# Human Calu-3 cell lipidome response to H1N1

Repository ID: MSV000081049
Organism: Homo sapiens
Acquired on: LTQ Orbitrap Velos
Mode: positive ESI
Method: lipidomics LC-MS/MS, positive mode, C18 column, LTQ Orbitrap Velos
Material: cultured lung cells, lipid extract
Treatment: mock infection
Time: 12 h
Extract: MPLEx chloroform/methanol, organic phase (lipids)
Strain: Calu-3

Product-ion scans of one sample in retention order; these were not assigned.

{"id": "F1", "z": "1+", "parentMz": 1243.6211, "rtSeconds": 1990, "peak_list": [[454.1404, 0.02], [621.3722, 0.42], [622.4127, 1.00], [623.3547, 0.81], [624.0317, 0.03], [1037.4032, 0.03], [1097.4138, 0.03], [1225.8645, 0.04]]}

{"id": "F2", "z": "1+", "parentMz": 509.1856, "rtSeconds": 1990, "peak_list": [[223.0521, 0.11], [279.1063, 0.08], [397.1150, 0.05], [453.1274, 1.00]]}

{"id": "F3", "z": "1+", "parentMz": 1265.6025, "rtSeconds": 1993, "peak_list": [[643.3278, 0.58], [644.3516, 1.00], [645.3710, 0.61]]}

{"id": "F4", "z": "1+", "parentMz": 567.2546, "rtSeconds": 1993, "peak_list": [[216.1236, 0.02], [243.2073, 0.03], [271.2359, 0.04], [272.2514, 0.05], [273.1982, 0.03], [280.1587, 0.03], [281.0358, 0.02], [335.1875, 0.06], [336.2650, 0.06], [337.1609, 0.06], [455.1087, 0.08], [510.1750, 0.37], [511.1898, 1.00], [511.9889, 0.03]]}

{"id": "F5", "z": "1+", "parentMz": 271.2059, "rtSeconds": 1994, "peak_list": [[159.0972, 0.44], [173.0022, 0.18], [213.1780, 0.05], [215.1347, 1.00], [244.8225, 0.13], [253.1392, 0.05]]}

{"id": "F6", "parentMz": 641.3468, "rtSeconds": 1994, "peak_list": [[285.3023, 0.23], [309.3842, 0.23], [319.1005, 0.21], [351.2361, 0.36], [374.3600, 0.59], [599.2517, 1.00], [623.6335, 0.57], [624.7698, 0.21]]}

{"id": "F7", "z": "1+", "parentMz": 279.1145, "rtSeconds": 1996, "peak_list": [[143.1149, 0.03], [187.1391, 0.06], [193.0560, 0.03], [205.0662, 0.17], [215.0649, 0.32], [223.0244, 1.00], [227.1176, 0.18], [261.3270, 0.18]]}

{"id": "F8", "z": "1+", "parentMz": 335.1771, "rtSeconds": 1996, "peak_list": [[193.0692, 0.03], [205.1867, 0.04], [213.1905, 0.12], [215.0447, 0.08], [222.9969, 0.14], [243.1273, 0.33], [269.3035, 0.04], [271.1037, 0.38], [277.2225, 0.09], [279.0613, 0.86], [281.2401, 0.04], [283.0889, 0.03], [305.2598, 0.04], [335.1725, 1.00]]}

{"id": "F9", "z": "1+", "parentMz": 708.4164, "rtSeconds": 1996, "peak_list": [[90.8880, 0.05], [107.0736, 0.05], [109.0245, 0.05], [139.0112, 0.05], [182.0019, 0.05], [184.0731, 1.00], [215.9577, 0.07], [223.0641, 0.05], [235.0518, 0.06], [325.0927, 0.07], [419.1725, 0.05], [453.1035, 0.16], [454.1206, 0.09], [509.1892, 0.13], [565.2384, 0.11], [612.9466, 0.05], [621.3122, 0.23], [706.8878, 0.06]]}

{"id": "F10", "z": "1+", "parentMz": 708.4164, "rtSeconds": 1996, "peak_list": [[304.1864, 0.25], [309.2518, 0.10], [377.1408, 0.08], [573.4317, 0.39], [621.3369, 0.52], [697.2563, 0.32], [698.8773, 1.00]]}

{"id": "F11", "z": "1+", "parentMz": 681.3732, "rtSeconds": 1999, "peak_list": [[501.8098, 0.15], [557.6202, 0.05], [621.3828, 1.00], [622.3450, 0.13]]}

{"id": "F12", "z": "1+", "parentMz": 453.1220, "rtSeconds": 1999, "peak_list": [[222.9862, 0.24], [241.0089, 0.02], [279.0719, 0.06], [397.0672, 1.00]]}

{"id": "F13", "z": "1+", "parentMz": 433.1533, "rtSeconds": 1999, "peak_list": [[147.1264, 0.06], [187.1351, 0.03], [215.1855, 0.12], [223.1117, 0.15], [227.0275, 0.05], [245.0512, 0.09], [279.1506, 0.34], [321.0420, 0.32], [377.1657, 1.00]]}

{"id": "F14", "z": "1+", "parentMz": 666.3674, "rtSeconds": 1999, "peak_list": [[147.1169, 0.04], [159.0804, 0.02], [213.1636, 0.03], [215.1426, 0.06], [223.0516, 0.23], [241.0625, 0.02], [243.1737, 0.02], [244.9975, 0.04], [271.2054, 0.11], [279.1143, 0.23], [297.1252, 0.03], [321.0283, 0.02], [335.1767, 0.08], [377.0915, 0.04], [397.0592, 0.05], [433.1540, 0.31], [453.1219, 0.23], [509.1846, 0.52], [565.2474, 0.06], [621.3096, 1.00]]}

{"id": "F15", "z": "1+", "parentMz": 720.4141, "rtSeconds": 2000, "peak_list": [[184.0825, 1.00], [235.2079, 0.37], [368.3239, 0.46], [478.4373, 0.56], [515.2419, 0.43], [516.3921, 0.49], [570.7844, 0.22], [643.4528, 0.36], [660.9189, 0.80], [665.2366, 0.63], [703.6654, 0.43]]}

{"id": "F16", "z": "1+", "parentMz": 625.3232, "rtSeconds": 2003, "peak_list": [[147.1168, 0.03], [148.1202, 0.03], [149.1234, 0.01], [190.1670, 0.01], [240.0516, 0.01], [244.9970, 0.01], [246.0019, 0.01], [247.0018, 0.02], [248.0048, 0.01], [280.1173, 0.01], [296.1085, 0.01], [297.1175, 0.01], [323.0306, 0.01], [379.0960, 0.02], [380.0988, 0.02], [381.1043, 0.01], [434.1577, 0.03], [435.1589, 0.10], [436.1618, 0.20], [437.1647, 0.14], [509.1636, 0.01], [625.3222, 1.00]]}

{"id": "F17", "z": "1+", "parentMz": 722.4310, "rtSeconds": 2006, "peak_list": [[256.1201, 0.14], [272.3191, 0.20], [335.4002, 0.13], [451.1537, 0.27], [496.4960, 0.25], [517.0796, 1.00], [518.0794, 0.22], [580.0193, 0.33], [625.2007, 0.45], [630.3257, 0.69], [663.4510, 0.23], [677.3749, 0.31], [685.1746, 0.39]]}

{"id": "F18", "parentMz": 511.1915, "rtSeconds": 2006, "peak_list": [[223.0518, 0.15], [224.0552, 0.15], [225.0573, 0.09], [241.0628, 0.02], [242.0658, 0.02], [243.0669, 0.01], [279.1146, 0.04], [280.1180, 0.05], [281.1204, 0.05], [297.1253, 0.01], [298.1284, 0.02], [299.1307, 0.02], [398.0641, 0.02], [399.0657, 0.04], [454.1260, 0.09], [455.1290, 0.33], [511.1912, 1.00]]}

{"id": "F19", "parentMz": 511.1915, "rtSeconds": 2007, "peak_list": [[223.0453, 0.06], [224.0286, 0.06], [225.0296, 0.04], [279.0992, 0.03], [280.1242, 0.04], [281.1124, 0.05], [399.0901, 0.04], [453.1898, 0.02], [454.1651, 0.27], [455.1619, 1.00]]}

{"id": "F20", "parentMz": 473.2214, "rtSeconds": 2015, "peak_list": [[117.0101, 0.02], [147.0207, 0.07], [165.0310, 0.06], [210.9913, 0.02], [229.0024, 0.04], [305.0339, 0.03], [305.1299, 0.03], [361.0952, 0.08], [361.1929, 1.00], [417.1588, 0.53], [417.2554, 0.77], [473.2213, 0.43]]}

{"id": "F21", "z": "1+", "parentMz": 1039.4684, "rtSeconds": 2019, "peak_list": [[487.5466, 0.20], [597.4095, 0.23], [602.8164, 0.24], [623.3992, 0.47], [641.0944, 0.44], [643.5041, 1.00], [714.6698, 0.24], [724.3654, 0.37], [728.5641, 0.46], [833.2262, 0.62], [843.4634, 0.24], [883.1732, 0.20], [887.5355, 0.42], [893.5332, 0.30], [924.3103, 0.36], [939.2808, 0.23], [953.5261, 0.19], [979.5118, 0.87], [984.7119, 0.49], [993.1321, 0.39], [1003.6169, 0.54], [1021.5087, 0.47]]}

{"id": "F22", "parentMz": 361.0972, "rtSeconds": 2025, "peak_list": [[147.0002, 0.09], [159.0149, 0.02], [165.0480, 0.03], [211.0730, 0.02], [279.1294, 0.04], [305.0779, 1.00], [305.9727, 0.02], [331.1530, 0.04]]}

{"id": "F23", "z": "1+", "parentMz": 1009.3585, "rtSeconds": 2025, "peak_list": [[317.0557, 0.04], [335.0660, 0.03], [465.0482, 0.06], [479.0804, 0.10], [480.0842, 0.11], [481.0791, 0.79], [499.0902, 0.09], [645.1037, 0.03], [733.2067, 0.03], [896.2350, 0.07], [897.2323, 1.00]]}

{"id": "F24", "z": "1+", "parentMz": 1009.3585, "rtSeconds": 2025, "peak_list": [[896.2710, 0.05], [897.2833, 0.20], [951.2756, 0.03], [952.3607, 0.30], [953.3486, 1.00]]}

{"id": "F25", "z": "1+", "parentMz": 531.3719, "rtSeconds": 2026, "peak_list": [[137.0317, 0.16], [255.2901, 0.36], [291.0546, 0.33], [323.3867, 0.21], [344.1952, 0.21], [355.9338, 0.27], [446.1951, 0.53], [457.0598, 0.38], [471.2159, 0.12], [472.3894, 0.53], [474.2151, 0.89], [475.2810, 0.58], [486.6837, 0.39], [503.8484, 0.34], [512.9398, 1.00], [520.1942, 0.34]]}

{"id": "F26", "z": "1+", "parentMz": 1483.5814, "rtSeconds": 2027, "peak_list": [[678.5188, 0.14], [711.7155, 0.08], [713.6567, 0.22], [833.7917, 0.12], [835.3363, 0.23], [863.4988, 0.50], [916.6580, 0.12], [1009.5266, 0.09], [1010.6586, 0.18], [1030.6396, 0.11], [1063.7216, 0.13], [1126.9735, 0.09], [1352.7396, 0.16], [1380.1196, 0.15], [1382.6642, 0.15], [1398.7540, 0.47], [1405.1708, 0.20], [1441.0638, 0.14], [1451.9119, 0.25], [1460.5044, 0.14], [1464.5337, 0.11], [1483.5875, 1.00]]}

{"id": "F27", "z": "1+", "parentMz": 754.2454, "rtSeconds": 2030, "peak_list": [[184.0177, 0.55], [337.3296, 0.08], [339.3111, 0.24], [364.3009, 0.08], [374.8745, 0.09], [427.3535, 0.11], [468.3259, 0.08], [563.6586, 0.10], [581.5945, 0.21], [637.3230, 0.09], [655.5293, 0.50], [662.4020, 0.19], [670.1212, 0.10], [679.7881, 0.30], [694.5701, 0.25], [695.5675, 0.46], [697.4077, 0.31], [725.2550, 0.15], [727.2332, 0.09], [735.6638, 1.00], [736.4259, 0.49], [737.6125, 0.09]]}

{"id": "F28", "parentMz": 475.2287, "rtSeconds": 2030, "peak_list": [[117.0106, 0.04], [147.0208, 0.06], [165.0302, 0.04], [179.1518, 0.03], [236.7901, 0.03], [334.0241, 0.03], [361.1932, 0.07], [362.0971, 0.05], [362.1966, 0.47], [363.0999, 0.07], [363.1992, 0.61], [377.0878, 0.05], [380.1517, 0.03], [384.3026, 0.03], [389.1572, 0.03], [402.3435, 0.03], [418.1622, 0.09], [418.2584, 0.11], [419.1660, 0.36], [419.2626, 0.49], [453.1111, 0.03], [475.2280, 1.00]]}

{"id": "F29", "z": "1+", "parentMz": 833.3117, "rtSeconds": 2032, "peak_list": [[184.0046, 1.00], [185.0728, 0.15], [280.9585, 0.17], [355.1049, 0.23], [477.1532, 0.20], [481.1576, 0.23], [672.6158, 0.15], [684.4574, 0.11], [735.3793, 0.15], [746.6036, 0.58], [747.6741, 0.20], [759.4369, 0.26], [763.1060, 0.11], [773.5721, 0.20], [774.5074, 0.57], [775.4763, 0.18], [776.2504, 0.15], [777.3975, 0.72], [796.7108, 0.15], [805.9705, 0.12], [814.4695, 0.40], [815.3967, 0.42]]}

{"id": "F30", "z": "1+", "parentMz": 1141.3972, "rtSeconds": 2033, "peak_list": [[242.9917, 0.04], [254.1931, 0.05], [345.0673, 0.04], [378.9969, 0.05], [401.1269, 0.13], [415.1438, 0.08], [442.9704, 0.05], [477.0884, 0.05], [557.0546, 0.10], [575.0657, 0.05], [597.0866, 0.54], [611.1017, 0.16], [613.1146, 0.12], [631.1285, 0.90], [777.1411, 0.29], [791.2819, 0.04], [823.1020, 0.15], [865.2295, 0.05], [965.2854, 0.04], [973.2077, 0.06], [996.1606, 0.04], [1029.2698, 1.00]]}

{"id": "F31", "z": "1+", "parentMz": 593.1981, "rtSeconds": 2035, "peak_list": [[138.9928, 0.05], [285.0061, 0.18], [373.1104, 0.12], [463.0498, 0.04], [479.0805, 0.29], [497.0913, 0.04], [537.1335, 1.00]]}

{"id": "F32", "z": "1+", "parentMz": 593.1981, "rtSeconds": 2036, "peak_list": [[266.1825, 0.03], [285.1218, 0.03], [306.0161, 0.02], [323.3058, 0.07], [337.3607, 0.09], [383.9386, 0.04], [420.2701, 0.02], [460.8144, 0.02], [473.4265, 0.02], [483.2392, 0.03], [507.9087, 0.07], [509.0647, 0.03], [534.2859, 0.02], [536.3473, 0.10], [537.1714, 1.00], [538.2050, 0.03], [539.4633, 0.03], [546.4350, 0.03], [549.0932, 0.02], [555.4637, 0.06], [574.8851, 0.12], [575.5551, 0.10]]}

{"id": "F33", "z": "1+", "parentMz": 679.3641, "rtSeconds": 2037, "peak_list": [[184.1739, 0.08], [254.8531, 0.21], [292.2197, 0.26], [489.4117, 0.15], [605.1757, 0.20], [619.4895, 1.00], [652.2769, 0.25], [661.6355, 0.36], [662.3500, 0.25]]}

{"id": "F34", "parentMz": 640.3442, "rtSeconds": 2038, "peak_list": [[311.1935, 0.08], [312.3050, 0.10], [388.3933, 0.08], [422.4017, 0.08], [434.2136, 0.10], [437.0730, 0.11], [438.3356, 0.12], [451.2528, 0.14], [467.2772, 0.08], [520.1176, 0.08], [527.0278, 0.07], [548.1001, 0.08], [557.1164, 0.17], [565.6597, 0.21], [584.1396, 1.00], [584.9435, 0.11], [597.0562, 0.07], [608.6889, 0.16], [610.8940, 0.17], [613.2212, 0.17], [622.2620, 0.09], [635.3594, 0.10]]}

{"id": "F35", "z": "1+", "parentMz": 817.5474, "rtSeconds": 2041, "peak_list": [[104.9973, 0.05], [120.9659, 0.15], [163.1113, 0.22], [184.0731, 1.00], [185.0766, 0.12], [210.2419, 0.04], [219.1740, 0.97], [283.0181, 0.07], [299.9368, 0.05], [309.7853, 0.05], [337.2744, 0.07], [339.2877, 0.17], [365.2863, 0.05], [381.2415, 0.07], [422.9615, 0.04], [448.1962, 0.05], [459.2349, 0.07], [479.2174, 0.08], [481.2392, 0.06], [507.2508, 0.06], [567.4274, 0.04], [724.9274, 0.05]]}

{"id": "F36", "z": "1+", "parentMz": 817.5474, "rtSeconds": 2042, "peak_list": [[184.0502, 0.04], [219.0620, 0.05], [283.0966, 0.04], [339.3346, 0.03], [381.2335, 0.07], [457.2224, 0.19], [459.2952, 0.18], [461.3948, 0.04], [479.2230, 0.28], [481.2543, 0.14], [507.2789, 0.07], [576.2755, 0.75], [631.7068, 0.22], [632.3926, 1.00], [645.5688, 0.04], [646.6031, 0.04], [688.5066, 0.45], [719.6232, 0.07], [758.6106, 0.10], [759.3469, 0.04], [799.4696, 0.15], [800.4797, 0.03]]}

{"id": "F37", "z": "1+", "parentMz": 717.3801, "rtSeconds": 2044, "peak_list": [[161.0958, 0.04], [163.1116, 0.16], [177.0912, 0.07], [179.1067, 0.07], [184.0731, 0.45], [185.0774, 0.04], [217.1585, 0.27], [219.1742, 1.00], [220.0984, 0.03], [263.1026, 0.03], [275.1075, 0.02], [285.2417, 0.05], [313.2784, 0.03], [405.1985, 0.03], [433.2277, 0.03], [482.1926, 0.08], [510.1628, 0.02], [662.0984, 0.04]]}

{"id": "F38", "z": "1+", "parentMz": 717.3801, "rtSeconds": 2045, "peak_list": [[184.0610, 0.52], [217.1707, 0.23], [219.1139, 0.32], [365.0532, 0.16], [369.1556, 0.17], [405.2106, 0.43], [418.1974, 0.20], [433.2412, 0.16], [481.2352, 0.35], [482.2776, 0.85], [503.4805, 0.22], [614.5427, 0.26], [644.4448, 0.29], [656.6586, 0.28], [657.6725, 0.32], [659.4701, 0.16], [661.1320, 0.96], [672.1129, 0.18], [698.8789, 0.34], [699.5137, 1.00], [700.5837, 0.27], [705.3483, 0.24]]}

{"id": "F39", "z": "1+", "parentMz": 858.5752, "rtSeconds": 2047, "peak_list": [[184.0259, 1.00], [503.2200, 0.12], [504.1301, 0.11], [618.5098, 0.11], [672.5236, 0.10], [673.6593, 0.51], [675.3636, 0.20], [704.4927, 0.16], [760.5239, 0.10], [771.3192, 0.36], [772.1106, 0.14], [778.5564, 0.18], [795.9969, 0.15], [798.7078, 0.23], [799.3717, 0.40], [800.5397, 0.10], [802.3999, 0.19], [826.5807, 0.27], [828.4614, 0.14], [840.7600, 0.18], [841.6260, 0.13], [849.4901, 0.28]]}

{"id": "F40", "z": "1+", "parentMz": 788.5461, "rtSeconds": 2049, "peak_list": [[183.9837, 1.00], [184.9413, 0.06], [299.7873, 0.08], [437.3575, 0.05], [480.3007, 0.06], [504.3889, 0.10], [570.5148, 0.08], [603.5837, 0.67], [647.6109, 0.07], [679.4343, 0.08], [690.7272, 0.08], [691.4425, 0.06], [705.6383, 0.05], [727.5992, 0.14], [729.4335, 0.13], [736.8564, 0.06], [744.4031, 0.09], [745.5140, 0.15], [759.4510, 0.09], [760.6157, 0.05], [770.2534, 0.18], [771.3879, 0.26]]}

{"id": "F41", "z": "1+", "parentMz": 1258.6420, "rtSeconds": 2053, "peak_list": [[643.0587, 0.11], [690.4197, 0.19], [804.5385, 0.34], [827.2799, 0.18], [958.4032, 0.18], [968.8765, 0.31], [1002.4193, 0.18], [1016.4449, 0.14], [1090.3263, 0.25], [1099.4471, 0.31], [1112.5630, 0.41], [1138.5574, 0.37], [1150.5605, 0.13], [1160.6482, 0.34], [1170.4729, 0.19], [1171.5063, 0.18], [1172.4653, 0.17], [1197.6104, 0.68], [1212.3053, 0.23], [1214.1505, 0.25], [1240.4257, 1.00], [1252.7251, 0.19]]}

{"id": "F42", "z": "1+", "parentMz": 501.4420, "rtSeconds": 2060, "peak_list": [[251.0374, 0.09], [271.1876, 0.12], [284.1348, 0.07], [361.2823, 0.12], [375.2258, 0.10], [389.3973, 0.14], [403.3830, 0.08], [427.1217, 0.09], [441.2672, 0.82], [442.1187, 0.15], [443.3086, 0.34], [445.2467, 0.59], [456.4568, 0.09], [457.5144, 0.14], [458.3272, 0.08], [458.9616, 0.07], [465.2681, 0.25], [466.1700, 0.12], [470.3526, 0.11], [483.3599, 1.00], [484.3775, 0.57], [492.9057, 0.17]]}

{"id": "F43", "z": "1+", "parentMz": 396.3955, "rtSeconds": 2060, "peak_list": [[141.0703, 0.02], [143.0860, 0.03], [147.0205, 0.04], [159.0804, 0.13], [175.0155, 0.07], [195.0568, 0.03], [205.0403, 0.05], [223.0516, 1.00], [239.0464, 0.05], [241.0623, 0.36], [303.0201, 0.02]]}

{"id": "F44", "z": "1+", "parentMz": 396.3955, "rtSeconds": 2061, "peak_list": [[119.9001, 0.06], [141.1830, 0.08], [159.0163, 0.08], [175.0921, 0.07], [186.9692, 0.09], [188.2240, 0.07], [200.1001, 0.03], [205.2404, 0.04], [219.0558, 0.04], [223.0380, 1.00], [241.0894, 0.18], [251.1824, 0.05], [283.9013, 0.06], [308.2649, 0.04], [323.2682, 0.04], [332.2027, 0.09], [336.2706, 0.04], [337.2865, 0.12], [341.2436, 0.05], [350.6867, 0.09], [378.1200, 0.23], [379.2468, 0.21]]}

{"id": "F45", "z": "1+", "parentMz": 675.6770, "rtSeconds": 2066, "peak_list": [[184.1747, 0.34], [292.1471, 0.20], [408.0007, 0.13], [431.2925, 0.20], [433.2620, 0.09], [448.2647, 0.19], [452.7509, 0.11], [457.2010, 0.17], [461.3978, 0.21], [518.9382, 0.12], [524.2949, 0.19], [561.5222, 0.14], [577.4894, 0.19], [589.5650, 0.12], [590.3607, 0.19], [595.2623, 0.10], [600.8094, 0.09], [615.6043, 0.31], [619.3398, 1.00], [639.5101, 0.13], [657.3903, 0.79], [658.5076, 0.11]]}

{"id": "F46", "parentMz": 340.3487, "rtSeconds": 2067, "peak_list": [[227.2574, 0.02], [242.2738, 0.02], [270.3247, 0.02], [284.2915, 0.02], [303.3204, 0.02], [304.3038, 0.02], [305.3254, 0.43], [322.3312, 0.05], [323.3429, 1.00]]}

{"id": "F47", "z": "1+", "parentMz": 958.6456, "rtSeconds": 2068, "peak_list": [[389.1731, 0.09], [524.4451, 0.10], [541.2781, 0.08], [542.3023, 0.11], [621.3235, 1.00], [678.2928, 0.15], [757.4043, 0.11], [790.4203, 0.15], [796.8223, 0.10], [839.2150, 0.12], [840.7036, 0.09], [862.9320, 0.15], [871.6577, 0.21], [872.7036, 0.12], [899.1384, 0.17], [899.8937, 0.11], [922.6376, 0.10], [929.3011, 0.14], [940.6110, 0.46], [942.0592, 0.24], [948.9966, 0.14], [958.6509, 0.54]]}

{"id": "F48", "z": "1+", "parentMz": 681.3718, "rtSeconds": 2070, "peak_list": [[184.1300, 0.24], [311.3512, 0.24], [385.2485, 0.23], [399.3641, 0.24], [463.2137, 0.22], [470.7345, 0.25], [488.2803, 0.30], [535.4609, 0.21], [549.3726, 0.27], [596.0167, 0.47], [619.3945, 0.24], [620.5916, 0.30], [621.6243, 1.00], [622.6194, 0.40], [623.5311, 0.29], [626.9534, 0.23], [635.4755, 0.25], [651.6423, 0.50], [662.8007, 0.46], [663.5499, 0.55], [664.4937, 0.45], [673.6590, 0.23]]}

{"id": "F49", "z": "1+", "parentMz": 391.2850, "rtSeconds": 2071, "peak_list": [[127.0997, 0.02], [149.0404, 0.68], [167.0957, 0.10], [167.9994, 0.03], [185.2041, 0.03], [195.0483, 0.05], [208.1601, 0.03], [209.1915, 0.05], [237.2325, 0.10], [261.3000, 0.41], [265.0777, 0.03], [271.0928, 0.05], [279.1230, 1.00], [293.2574, 0.03], [305.7785, 0.03], [314.9166, 0.03], [317.1848, 0.03], [327.8147, 0.08], [333.2126, 0.03], [347.1508, 0.06], [373.1802, 0.16], [379.1435, 0.03]]}

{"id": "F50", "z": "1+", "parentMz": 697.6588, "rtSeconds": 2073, "peak_list": [[353.2352, 0.07], [357.2613, 0.11], [360.2903, 0.19], [513.7555, 0.07], [525.6386, 0.14], [547.7844, 0.14], [583.5518, 0.09], [599.6038, 1.00], [612.3744, 0.09], [634.3898, 0.10], [636.3981, 0.07], [637.0495, 0.13], [638.6920, 0.07], [639.3455, 0.08], [641.3156, 0.17], [653.1938, 0.11], [655.3538, 0.25], [669.3667, 0.11], [678.2880, 0.08], [679.4828, 0.32], [680.5395, 0.31], [688.5432, 0.08]]}

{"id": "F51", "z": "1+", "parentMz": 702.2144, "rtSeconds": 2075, "peak_list": [[98.9824, 0.04], [133.0859, 0.15], [136.9510, 0.04], [179.1066, 0.14], [184.0732, 1.00], [185.0766, 0.10], [207.9978, 0.08], [219.1742, 0.92], [220.0966, 0.26], [250.3049, 0.04], [260.1658, 0.08], [263.1025, 0.09], [289.3087, 0.04], [292.1100, 0.04], [306.1087, 0.32], [339.2885, 0.11], [346.1752, 0.08], [363.8347, 0.04], [443.2782, 0.05], [582.3512, 0.04], [584.6674, 0.04], [688.5831, 0.04]]}

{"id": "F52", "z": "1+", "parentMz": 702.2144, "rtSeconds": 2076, "peak_list": [[184.0681, 1.00], [227.1878, 0.18], [345.1776, 0.16], [365.2582, 0.12], [484.2623, 0.12], [487.2714, 0.12], [582.5234, 0.20], [599.4620, 0.15], [617.1692, 0.20], [631.1774, 0.20], [641.6694, 0.18], [642.6388, 0.33], [643.6653, 0.14], [646.2700, 0.12], [658.0042, 0.19], [665.4586, 0.16], [666.6843, 0.31], [674.2643, 0.40], [683.4945, 0.69], [684.4593, 0.42], [687.6438, 0.16], [692.8715, 0.16]]}

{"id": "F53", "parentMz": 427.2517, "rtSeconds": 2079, "peak_list": [[110.9685, 0.02], [128.9981, 0.09], [164.9946, 0.04], [178.9357, 0.43], [195.0499, 0.03], [247.0025, 0.73], [261.0472, 0.80], [263.0153, 0.04], [269.1412, 0.71], [277.0127, 0.02], [279.0840, 0.03], [287.1581, 0.19], [315.3743, 0.02], [329.0999, 0.93], [343.2206, 0.05], [345.0293, 0.04], [347.1648, 0.04], [409.2175, 0.08], [410.3993, 0.03], [411.2964, 0.03], [427.2526, 1.00]]}

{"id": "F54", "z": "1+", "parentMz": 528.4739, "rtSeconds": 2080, "peak_list": [[283.3063, 0.13], [290.0529, 0.12], [307.3385, 0.20], [340.2440, 0.12], [356.0912, 0.09], [366.1383, 0.15], [367.1964, 0.20], [378.3144, 0.09], [385.3518, 0.09], [387.3102, 0.18], [422.1733, 0.09], [443.0589, 0.34], [454.2996, 0.12], [468.1997, 0.44], [469.7250, 0.15], [472.5624, 0.11], [493.3366, 0.30], [509.7882, 0.17], [510.5103, 0.73], [511.3586, 1.00], [512.3743, 0.33], [519.4585, 0.13]]}

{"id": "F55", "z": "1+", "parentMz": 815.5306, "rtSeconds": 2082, "peak_list": [[124.9376, 0.13], [124.9998, 0.05], [142.9480, 0.04], [176.9922, 0.06], [184.0732, 1.00], [185.0770, 0.06], [198.9733, 0.05], [219.2174, 0.02], [442.8112, 0.02], [459.1893, 0.23], [461.2045, 0.12], [463.2203, 0.21], [477.1980, 0.21], [479.2145, 0.09], [481.2304, 0.18], [506.6670, 0.02], [520.2532, 0.02], [537.2449, 0.03], [642.3491, 0.03], [649.8441, 0.02], [691.7261, 0.02], [797.8403, 0.02]]}

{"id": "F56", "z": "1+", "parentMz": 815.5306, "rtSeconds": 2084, "peak_list": [[184.0796, 0.05], [265.1944, 0.01], [459.2176, 0.11], [461.2229, 0.10], [462.2407, 0.01], [463.2477, 0.16], [464.2300, 0.02], [477.2749, 0.01], [551.4559, 0.01], [661.8524, 0.02], [672.9872, 0.01], [686.3000, 0.03], [717.5802, 0.07], [741.3711, 0.01], [756.0199, 0.01], [756.7368, 0.02], [772.2504, 0.02], [773.4536, 0.01], [780.1622, 0.01], [797.7395, 0.03], [798.5668, 0.02], [815.5192, 1.00]]}

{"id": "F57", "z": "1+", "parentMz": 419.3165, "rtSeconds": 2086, "peak_list": [[71.0781, 0.05], [85.1022, 0.11], [113.0540, 0.08], [127.0417, 0.51], [141.1416, 0.10], [148.9422, 0.04], [261.0465, 0.19], [275.0354, 1.00], [279.1062, 0.04], [289.0855, 0.20], [293.1167, 0.17], [307.2256, 0.03]]}

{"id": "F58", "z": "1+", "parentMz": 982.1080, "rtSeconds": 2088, "peak_list": [[384.3639, 0.02], [501.0354, 0.11], [577.4287, 0.03], [578.6056, 0.06], [601.1190, 0.12], [648.3063, 0.02], [879.6652, 0.02], [880.4945, 0.03], [884.4692, 0.02], [891.0507, 0.04], [894.5667, 0.03], [895.6307, 0.04], [897.0465, 0.03], [897.7509, 0.03], [918.6387, 0.03], [944.3170, 0.03], [945.6614, 0.03], [950.0735, 0.02], [960.3693, 0.02], [963.5474, 0.14], [965.0773, 1.00], [966.0989, 0.02]]}

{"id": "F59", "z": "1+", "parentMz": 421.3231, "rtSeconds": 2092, "peak_list": [[85.0939, 0.10], [128.1684, 0.16], [154.8637, 0.09], [261.9265, 0.28], [267.1366, 0.08], [275.2346, 0.26], [276.1780, 0.43], [277.1532, 0.33], [290.3167, 0.10], [291.1613, 0.15], [294.1580, 0.08], [295.1362, 0.12], [308.0993, 0.13], [333.2652, 0.12], [361.0173, 0.25], [365.3008, 0.09], [377.0453, 0.07], [377.9953, 0.07], [379.2573, 0.09], [385.2848, 0.19], [403.2687, 1.00], [404.2003, 0.19]]}

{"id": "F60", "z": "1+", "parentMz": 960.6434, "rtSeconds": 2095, "peak_list": [[565.4505, 0.28], [577.4193, 0.33], [590.7334, 0.55], [593.7453, 0.43], [621.6149, 0.28], [648.3914, 0.33], [681.5948, 0.27], [720.4346, 0.29], [765.9780, 0.35], [805.9746, 0.31], [830.6044, 0.30], [840.6764, 0.73], [873.6658, 0.58], [875.7606, 0.36], [878.9351, 0.60], [884.6298, 0.38], [886.5570, 0.26], [902.7954, 0.42], [916.4572, 0.42], [928.4320, 0.33], [942.5305, 1.00], [943.6610, 0.80]]}
